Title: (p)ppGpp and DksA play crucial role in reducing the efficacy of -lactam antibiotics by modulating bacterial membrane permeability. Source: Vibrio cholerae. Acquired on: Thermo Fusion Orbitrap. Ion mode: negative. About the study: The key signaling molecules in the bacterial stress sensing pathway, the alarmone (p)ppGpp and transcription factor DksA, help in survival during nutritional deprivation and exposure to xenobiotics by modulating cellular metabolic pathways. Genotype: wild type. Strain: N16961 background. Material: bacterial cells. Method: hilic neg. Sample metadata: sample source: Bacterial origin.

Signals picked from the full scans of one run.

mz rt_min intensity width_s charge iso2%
195.139 1.06 2.9e4 9 - -
311.099 1.06 2.7e4 7 - -
299.026 1.06 1.8e4 9 - -
299.044 1.06 1.8e4 7 - -
287.223 1.09 5.0e4 7 - -
313.239 1.09 3.9e4 12 - -
314.078 1.09 3.4e4 5 - -
330.046 1.09 3.1e4 7 - -
91.022 1.09 2.4e4 7 - -
315.254 1.09 2.3e4 14 - -
141.924 1.09 2.1e4 28 - -
257.212 1.09 1.7e4 9 - -
277.181 1.12 4.5e4 5 - -
551.242 1.12 4.2e4 7 - -
329.153 1.12 3.5e4 5 - -
225.008 1.12 2.3e4 9 - -
463.328 1.14 4.3e4 5 - -
224.028 1.14 2.9e4 11 - -
166.051 1.14 2.9e4 16 - -
166.040 1.17 4.0e4 9 - -
531.260 1.17 3.8e4 7 - -
198.041 1.17 3.6e4 7 - -
167.038 1.17 3.5e4 9 - -
169.087 1.17 3.2e4 5 - -
149.009 1.17 2.2e4 12 - -
492.181 1.17 1.4e4 9 - -
199.805 1.20 5.0e4 7 - -
209.155 1.20 4.8e4 7 - -
153.868 1.20 4.6e4 16 - -
591.281 1.20 3.6e4 7 - -
155.071 1.20 3.4e4 12 - -
674.468 1.20 3.1e4 21 2 -
567.235 1.20 2.6e4 7 - -
136.040 1.20 2.5e4 11 - -
132.900 1.20 2.5e4 18 - -
234.077 1.20 1.8e4 7 - -
177.092 1.20 1.6e4 9 - -
315.145 1.20 1.3e4 9 - -
150.002 1.20 1.1e4 44 - -
359.171 1.20 1.0e4 7 - -
415.234 1.20 8.9e3 9 - -
345.192 1.20 7.7e3 12 - -
701.996 1.20 7.3e3 7 - -
112.988 1.23 4.7e4 14 - -
395.282 1.23 4.7e4 12 - -
160.842 1.23 3.5e4 7 - -
115.004 1.23 3.5e4 7 - -
687.981 1.23 3.1e4 18 2 -
185.082 1.23 2.8e4 11 - -
146.025 1.23 2.7e4 7 - -
162.839 1.23 2.6e4 7 - -
119.947 1.23 2.5e4 7 - -
113.061 1.23 2.3e4 11 - -
202.988 1.23 2.3e4 7 - -
141.092 1.23 2.2e4 9 - -
700.989 1.23 2.1e4 18 2 -
285.207 1.23 1.9e4 14 - -
199.134 1.23 1.8e4 14 - -
137.892 1.23 1.5e4 20 - -
241.108 1.23 1.3e4 7 - -
259.119 1.23 6.7e3 12 - -
118.931 1.26 4.6e4 18 - -
772.514 1.26 4.3e4 5 - -
129.019 1.26 3.0e4 7 - -
115.921 1.26 2.6e4 20 - -
317.161 1.26 2.5e4 9 - -
305.161 1.26 1.9e4 9 - -
213.017 1.26 1.9e4 7 - -
363.203 1.26 1.8e4 9 - -
201.113 1.26 1.7e4 11 - -
289.166 1.26 1.5e4 11 - -
259.155 1.26 1.4e4 7 - -
243.124 1.26 1.4e4 9 - -
71.014 1.26 1.3e4 32 - -
329.161 1.26 1.3e4 11 - -
299.150 1.26 1.2e4 11 - -
453.227 1.26 1.1e4 9 - -
359.208 1.26 1.1e4 11 - -
85.029 1.26 1.0e4 35 - -
114.019 1.26 1.0e4 35 - -
139.076 1.26 8.3e3 7 - -
387.203 1.26 8.1e3 11 - -
812.486 1.29 4.4e4 11 1 -
177.056 1.29 4.1e4 9 - -
369.192 1.29 2.6e4 5 - -
185.118 1.29 2.2e4 11 - -
798.470 1.29 2.0e4 7 - -
159.066 1.29 1.6e4 11 - -
317.197 1.29 1.5e4 7 - -
227.129 1.29 1.4e4 11 - -
347.208 1.29 1.2e4 7 - -
319.176 1.29 1.1e4 7 - -
331.176 1.29 1.0e4 14 - -
303.182 1.29 9.6e3 9 - -
700.490 1.32 3.5e4 12 1 -
145.087 1.32 3.4e4 5 - -
632.430 1.32 3.1e4 7 - -
159.103 1.32 3.0e4 9 - -
674.478 1.32 3.0e4 7 1 -
179.035 1.32 2.0e4 7 - -
784.454 1.32 1.7e4 7 - -
173.118 1.32 1.7e4 11 - -
257.140 1.32 1.6e4 12 - -
329.234 1.32 1.5e4 7 - -
744.482 1.32 1.3e4 9 - -
315.182 1.32 1.2e4 11 - -
271.192 1.32 1.0e4 11 - -
213.113 1.32 9.8e3 12 - -
676.494 1.32 9.7e3 7 - -
112.040 1.32 8.8e3 12 - -
275.150 1.32 8.6e3 7 - -
283.155 1.32 8.6e3 11 - -
287.150 1.32 7.9e3 12 - -
361.223 1.32 7.2e3 9 - -
385.187 1.32 6.4e3 14 - -
313.120 1.35 4.7e4 7 - -
702.472 1.35 3.5e4 7 1 -
832.535 1.35 3.4e4 9 - -
730.503 1.35 3.3e4 7 1 -
143.071 1.35 3.3e4 28 - -
676.456 1.35 3.1e4 7 - -
678.473 1.35 2.9e4 7 - -
343.140 1.35 2.6e4 9 - -
78.919 1.35 2.5e4 5 - -
227.013 1.35 2.4e4 7 - -
313.129 1.35 2.4e4 7 - -
80.917 1.35 2.1e4 5 - -
371.121 1.35 2.0e4 5 - -
271.167 1.35 1.9e4 9 - -
199.098 1.35 1.8e4 12 - -
760.454 1.35 1.7e4 9 - -
171.066 1.35 1.6e4 9 - -
273.135 1.35 1.3e4 12 - -
187.098 1.35 1.3e4 14 - -
581.241 1.35 1.2e4 7 - -
215.093 1.35 1.2e4 7 - -
245.140 1.35 1.0e4 7 - -
127.076 1.35 1.0e4 18 - -
173.082 1.35 9.1e3 21 - -
74.025 1.35 9.1e3 12 - -
140.986 1.35 8.5e3 27 - -
623.537 1.38 4.6e4 11 1 -
550.256 1.38 4.1e4 7 - -
171.030 1.38 3.6e4 9 - -
548.240 1.38 3.1e4 7 - -
161.082 1.38 2.8e4 9 - -
576.271 1.38 2.7e4 7 - -
468.237 1.38 2.4e4 7 - -
99.045 1.38 2.1e4 20 - -
245.060 1.38 1.9e4 5 - -
261.135 1.38 1.3e4 9 - -
157.050 1.38 1.1e4 16 - -
409.237 1.38 9.5e3 7 - -
201.077 1.38 8.5e3 11 - -
229.145 1.38 6.8e3 9 - -
762.425 1.41 4.8e4 9 1 38
172.098 1.41 4.2e4 7 - -
232.975 1.41 4.1e4 18 - -
600.390 1.41 3.0e4 7 - -
224.166 1.41 2.9e4 9 - -
627.281 1.41 2.2e4 7 2 -
234.976 1.41 2.1e4 21 - -
91.004 1.41 1.8e4 27 - -
285.182 1.41 1.4e4 16 - -
489.303 1.41 1.4e4 7 - -
328.225 1.41 1.3e4 7 - -
836.358 1.41 1.1e4 5 - -
158.082 1.41 1.1e4 9 - -
187.025 1.41 8.6e3 9 - -
130.087 1.41 8.5e3 23 - -
227.005 1.41 7.6e3 18 - -
143.915 1.44 4.6e4 12 - -
374.222 1.44 3.7e4 11 - -
95.025 1.44 3.5e4 11 - -
101.024 1.44 3.4e4 25 - -
649.714 1.44 3.3e4 11 2 -
487.306 1.44 3.1e4 11 - -
112.985 1.44 2.6e4 20 - -
201.026 1.44 2.0e4 16 - -
179.038 1.44 2.0e4 21 - -
575.287 1.44 1.7e4 9 - -
106.041 1.44 1.6e4 30 - -
261.138 1.44 1.6e4 11 - -
119.017 1.44 1.4e4 34 - -
135.902 1.44 1.4e4 14 - -
236.971 1.44 1.2e4 16 - -
163.897 1.44 9.9e3 14 - -
270.955 1.44 9.8e3 9 - -
91.030 1.44 9.5e3 35 - -
119.907 1.44 8.6e3 14 - -
143.035 1.44 8.1e3 23 - -
139.975 1.44 7.9e3 28 - -
218.960 1.44 7.2e3 14 - -
187.010 1.44 7.1e3 11 - -
164.072 1.44 6.9e3 19 - -
102.064 1.44 6.5e3 28 - -
225.186 1.44 5.2e3 16 - -
136.997 1.44 5.1e3 21 - -
158.939 1.47 4.6e4 21 - -
356.104 1.47 1.7e4 12 - -
